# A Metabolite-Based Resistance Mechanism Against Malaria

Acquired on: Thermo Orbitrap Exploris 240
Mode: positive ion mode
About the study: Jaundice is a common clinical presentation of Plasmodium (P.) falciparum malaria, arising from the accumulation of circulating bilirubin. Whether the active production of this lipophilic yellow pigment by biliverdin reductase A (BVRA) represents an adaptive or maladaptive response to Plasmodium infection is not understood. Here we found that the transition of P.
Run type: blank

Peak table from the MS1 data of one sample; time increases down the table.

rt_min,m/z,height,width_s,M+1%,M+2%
0.04,300.2276,1.2e4,42,-,-
0.06,524.8618,1.1e4,12,-,-
0.07,228.1589,9.6e3,20,-,-
0.09,183.0778,1.1e4,6,-,-
0.09,294.1905,1.0e4,6,-,-
0.10,299.1821,1.3e4,35,-,-
0.10,197.1281,1.0e4,12,-,-
0.12,398.2741,1.1e4,10,-,-
0.12,152.1067,1.0e4,34,-,-
0.12,113.0707,1.0e4,17,-,-
0.12,125.0958,1.0e4,17,-,-
0.13,399.2496,1.4e4,38,-,-
0.13,169.0968,1.4e4,6,-,-
0.13,225.1593,1.4e4,10,-,-
0.13,145.0969,1.3e4,35,-,-
0.13,101.0594,1.1e4,14,-,-
0.13,128.1067,1.1e4,9,-,-
0.13,192.9758,1.1e4,7,-,-
0.13,236.1640,1.0e4,10,-,-
0.13,244.2267,1.0e4,12,-,-
0.15,284.1700,1.5e4,39,-,-
0.15,275.1097,1.4e4,39,-,-
0.17,502.8487,1.4e4,10,-,-
0.17,255.1587,1.1e4,8,-,-
0.18,112.0177,1.5e4,27,-,-
0.18,270.1542,1.5e4,40,-,-
0.18,126.0547,1.1e4,11,-,-
0.20,198.1848,1.5e4,38,-,-
0.20,393.2968,1.4e4,37,-,-
0.20,338.2166,1.2e4,7,-,-
0.20,391.3412,1.1e4,6,-,-
0.21,454.3728,1.4e4,40,-,-
0.21,135.0802,1.1e4,22,-,-
0.21,356.2636,1.1e4,21,-,-
0.21,299.2687,1.0e4,4,-,-
0.21,370.2944,1.0e4,11,-,-
0.21,249.2056,9.8e3,33,-,-
0.23,284.9103,3.7e4,28,-,-
0.23,652.4095,1.1e4,14,-,-
0.23,496.3834,1.1e4,20,-,-
0.23,133.1050,9.8e3,10,-,-
0.24,425.2864,1.2e4,38,-,-
0.24,480.8354,1.0e4,9,-,-
0.26,173.0781,2.7e4,38,-,-
0.26,187.9831,1.5e4,30,-,-
0.26,187.9808,1.4e4,12,-,-
0.26,304.3106,1.0e4,8,-,-
0.26,354.3107,1.0e4,8,-,-
0.27,312.3255,1.4e4,36,-,-
0.27,286.9055,1.4e4,25,-,-
0.27,177.9513,1.2e4,18,-,-
0.27,453.3244,1.0e4,15,-,-
0.27,268.1036,9.5e3,12,-,-
0.29,117.1020,1.2e4,27,-,-
0.29,242.1746,1.1e4,11,-,-
0.30,186.1485,1.4e4,33,-,-
0.30,255.2062,1.1e4,36,-,-
0.30,192.9758,9.9e3,6,-,-
0.33,502.8488,1.4e4,6,-,-
0.33,350.2166,1.2e4,28,-,-
0.33,370.2944,1.1e4,18,-,-
0.33,74.0976,1.1e4,4,-,-
0.33,176.9517,1.1e4,22,-,-
0.33,144.1380,1.1e4,29,-,-
0.33,282.1906,1.0e4,19,-,-
0.33,206.9135,9.9e3,8,-,-
0.36,109.1009,1.4e4,41,-,-
0.36,248.1428,1.2e4,36,-,-
0.36,338.2167,9.7e3,16,-,-
0.38,332.3175,2.5e4,31,-,-
0.38,314.2168,1.3e4,40,-,-
0.38,225.1957,1.2e4,8,-,-
0.38,183.1012,1.2e4,23,-,-
0.38,321.2265,1.1e4,11,-,-
0.39,141.9830,2.1e4,43,-,-
0.39,102.0547,1.2e4,13,-,-
0.39,126.0547,1.1e4,19,-,-
0.39,183.1124,1.1e4,8,-,-
0.39,79.9895,9.7e3,7,-,-
0.41,218.9778,1.1e4,20,-,-
0.41,482.3679,9.5e3,13,-,-
0.43,421.3346,1.4e4,39,-,-
0.43,74.0975,1.3e4,6,-,-
0.43,328.2125,1.2e4,20,-,-
0.43,211.1688,1.2e4,26,-,-
0.43,484.3470,9.9e3,6,-,-
0.43,328.2476,9.7e3,8,-,-
0.44,296.1698,1.2e4,29,-,-
0.44,672.5239,1.0e4,15,-,-
0.46,215.9828,1.7e4,37,-,-
0.46,225.1263,1.3e4,18,-,-
0.47,135.0802,1.1e4,6,-,-
0.49,316.2475,1.4e4,14,-,-
0.49,144.1016,1.2e4,17,-,-
0.49,209.1532,9.7e3,13,-,-
0.50,229.2715,1.1e4,16,-,-
0.50,296.2425,1.1e4,22,-,-
0.50,348.3254,1.1e4,17,-,-
0.52,171.1206,1.6e4,38,-,-
0.52,75.0551,1.4e4,40,-,-
